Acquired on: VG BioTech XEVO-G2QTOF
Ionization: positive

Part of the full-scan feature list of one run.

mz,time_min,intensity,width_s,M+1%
219.174,6.35,2.9e2,3,-
1072.416,6.35,2.6e2,2,-
1091.346,6.35,1.8e2,2,104
567.152,6.35,1.2e2,3,-
169.979,6.36,3.3e2,8,-
573.262,6.36,2.5e2,3,-
149.134,6.36,1.1e2,4,-
110.520,6.36,1.1e2,3,-
449.107,6.36,1.4e2,5,-
121.098,6.36,1.2e2,1,-
195.993,6.38,2.4e2,7,-
186.983,6.38,1.8e2,5,-
579.190,6.38,3.4e2,5,49
593.214,6.38,3.3e2,4,-
186.957,6.38,2.7e2,8,-
153.130,6.38,1.9e2,4,-
133.101,6.38,1.6e2,3,-
158.006,6.39,2.9e2,4,-
171.142,6.39,2.0e2,4,-
91.501,6.39,1.4e2,3,-
223.170,6.39,1.2e2,2,-
139.112,6.39,1.2e2,8,-
184.984,6.40,3.8e2,6,-
113.016,6.40,1.7e2,5,-
112.520,6.40,1.1e2,3,-
293.209,6.40,1.9e2,7,-
149.931,6.41,2.3e2,3,-
154.989,6.41,2.0e2,3,-
135.119,6.41,1.4e2,3,-
516.267,6.41,1.2e2,3,-
156.990,6.41,1.2e2,6,-
580.329,6.41,1.4e2,4,-
505.219,6.41,1.2e2,2,-
130.010,6.42,2.0e2,6,-
169.969,6.42,1.2e2,4,-
528.290,6.42,3.6e2,3,-
500.276,6.42,2.8e2,4,33
521.195,6.42,2.6e2,1,-
529.300,6.42,1.6e2,2,-
634.310,6.42,1.2e2,3,-
169.976,6.43,3.3e2,4,-
141.982,6.43,2.2e2,4,-
111.518,6.43,1.4e2,2,-
594.212,6.43,1.2e2,2,-
139.988,6.43,3.1e2,4,-
742.378,6.43,2.0e2,5,-
199.988,6.44,1.2e2,3,-
675.239,6.44,2.5e2,2,-
102.033,6.44,1.9e2,3,-
130.962,6.44,1.3e2,3,-
692.361,6.47,2.5e2,3,-
565.200,6.47,2.7e2,2,-
171.135,6.47,2.6e2,3,-
163.039,6.47,1.7e2,9,-
140.996,6.47,1.3e2,3,-
113.963,6.47,1.2e2,4,-
444.317,6.48,2.2e2,4,-
195.997,6.48,1.8e2,6,-
109.520,6.48,1.2e2,1,-
153.127,6.48,3.9e2,12,-
425.313,6.48,3.8e2,2,-
186.980,6.48,2.4e2,3,-
147.930,6.48,2.3e2,6,-
182.962,6.48,1.9e2,2,-
673.362,6.48,1.4e2,2,-
149.927,6.48,1.2e2,3,-
553.248,6.49,2.7e2,2,24
295.226,6.49,1.6e2,8,-
547.200,6.49,1.4e2,2,-
169.977,6.50,3.9e2,7,-
109.101,6.50,1.2e2,8,-
425.302,6.51,3.5e2,2,-
169.981,6.51,1.3e2,2,-
89.503,6.51,1.2e2,1,-
154.993,6.51,1.6e2,3,-
199.167,6.51,2.3e2,2,-
182.960,6.51,1.6e2,2,-
167.142,6.51,1.3e2,3,-
130.006,6.52,2.3e2,6,-
188.961,6.53,2.0e2,2,-
190.956,6.53,1.9e2,7,-
165.981,6.53,1.2e2,3,-
186.954,6.53,3.3e2,5,-
130.963,6.53,2.2e2,2,-
223.991,6.53,2.0e2,4,-
111.525,6.53,1.6e2,2,-
90.508,6.54,2.3e2,2,-
112.519,6.54,2.2e2,2,-
195.989,6.54,1.1e2,2,-
565.222,6.54,2.2e2,2,-
293.207,6.54,1.9e2,2,-
470.304,6.54,1.4e2,2,-
113.019,6.54,1.3e2,2,-
128.951,6.55,4.0e2,3,-
147.931,6.55,2.4e2,2,-
154.988,6.55,1.5e2,4,-
566.211,6.55,1.9e2,3,-
184.980,6.55,2.5e2,2,-
130.008,6.55,2.5e2,2,-
141.957,6.55,1.2e2,2,-
128.949,6.56,2.3e2,3,-
156.990,6.56,1.7e2,2,-
195.950,6.56,1.4e2,2,-
183.137,6.56,1.4e2,10,-
111.985,6.56,1.2e2,1,-
167.144,6.57,1.5e2,2,-
225.145,6.57,1.4e2,5,-
141.987,6.57,1.4e2,2,-
565.212,6.57,2.6e2,1,-
188.957,6.57,1.6e2,4,-
135.116,6.57,1.4e2,4,-
140.994,6.58,1.2e2,2,-
565.192,6.58,1.2e2,3,-
130.966,6.58,3.1e2,2,-
195.993,6.58,1.2e2,6,-
90.505,6.59,2.5e2,3,-
185.157,6.59,1.1e2,4,-
139.111,6.59,1.6e2,11,-
495.171,6.61,3.8e2,5,-
431.189,6.64,3.4e2,5,-
450.191,6.64,2.9e2,5,-
542.240,6.64,1.4e2,4,-
154.967,6.64,1.4e2,9,-
305.576,6.64,1.3e2,5,-
304.576,6.65,2.2e2,3,-
545.206,6.65,1.7e2,6,-
548.156,6.65,1.7e2,4,-
110.022,6.65,1.6e2,5,-
303.580,6.66,2.2e2,4,-
190.960,6.66,2.0e2,10,-
295.227,6.66,1.5e2,6,-
609.159,6.66,1.4e2,6,-
667.140,6.66,1.4e2,3,-
113.017,6.68,2.0e2,9,-
565.141,6.69,2.3e2,2,-
153.129,6.69,2.0e2,8,-
112.517,6.69,1.8e2,3,-
828.375,6.69,1.1e2,3,-
197.152,6.69,1.2e2,14,-
192.137,6.70,1.2e2,3,-
163.037,6.70,1.2e2,10,-
102.011,6.71,1.3e2,2,-
91.505,6.71,1.4e2,2,-
147.930,6.72,2.4e2,1,-
182.987,6.72,1.8e2,2,-
154.989,6.72,1.1e2,3,-
547.200,6.73,1.4e2,6,-
223.169,6.74,1.3e2,14,-
163.039,6.74,1.8e2,3,-
156.992,6.74,1.5e2,12,-
530.230,6.74,1.5e2,3,-
128.951,6.74,2.2e2,6,-
130.966,6.75,2.5e2,3,-
188.961,6.75,1.2e2,6,-
90.507,6.77,2.3e2,4,-
293.208,6.77,1.9e2,4,-
149.930,6.77,1.5e2,7,-
186.958,6.78,2.2e2,2,-
130.008,6.78,1.9e2,9,-
558.254,6.78,1.5e2,4,-
182.961,6.78,1.5e2,6,-
195.948,6.78,1.2e2,5,-
449.112,6.78,1.2e2,3,-
510.180,6.79,2.5e2,4,-
140.997,6.79,1.5e2,5,-
153.012,6.79,1.1e2,7,-
188.956,6.80,1.8e2,6,-
528.212,6.80,1.6e2,2,-
565.147,6.80,1.2e2,3,-
223.989,6.80,2.0e2,4,-
186.981,6.80,2.0e2,1,-
153.126,6.81,1.8e2,5,-
102.014,6.81,1.3e2,4,-
95.085,6.81,1.2e2,3,-
112.518,6.81,2.4e2,5,-
182.986,6.81,1.2e2,2,-
158.002,6.81,3.5e2,11,-
186.955,6.81,3.3e2,6,-
511.202,6.81,1.6e2,3,-
324.081,6.81,1.1e2,1,-
190.958,6.82,1.9e2,3,-
163.040,6.82,1.5e2,5,-
141.984,6.82,1.8e2,1,-
186.986,6.82,1.7e2,5,-
171.992,6.82,1.2e2,3,-
587.223,6.83,3.4e2,5,-
421.242,6.83,2.3e2,2,-
171.996,6.83,1.3e2,3,-
128.953,6.83,1.7e2,2,-
491.166,6.83,1.5e2,3,-
167.141,6.84,1.7e2,4,-
154.991,6.84,1.7e2,1,-
195.991,6.84,1.2e2,3,-
141.958,6.84,1.1e2,1,-
607.168,6.85,3.8e2,5,-
586.253,6.85,3.2e2,3,-
591.185,6.85,2.4e2,2,-
295.230,6.85,2.1e2,6,-
197.152,6.85,1.7e2,3,-
295.224,6.85,1.6e2,4,30
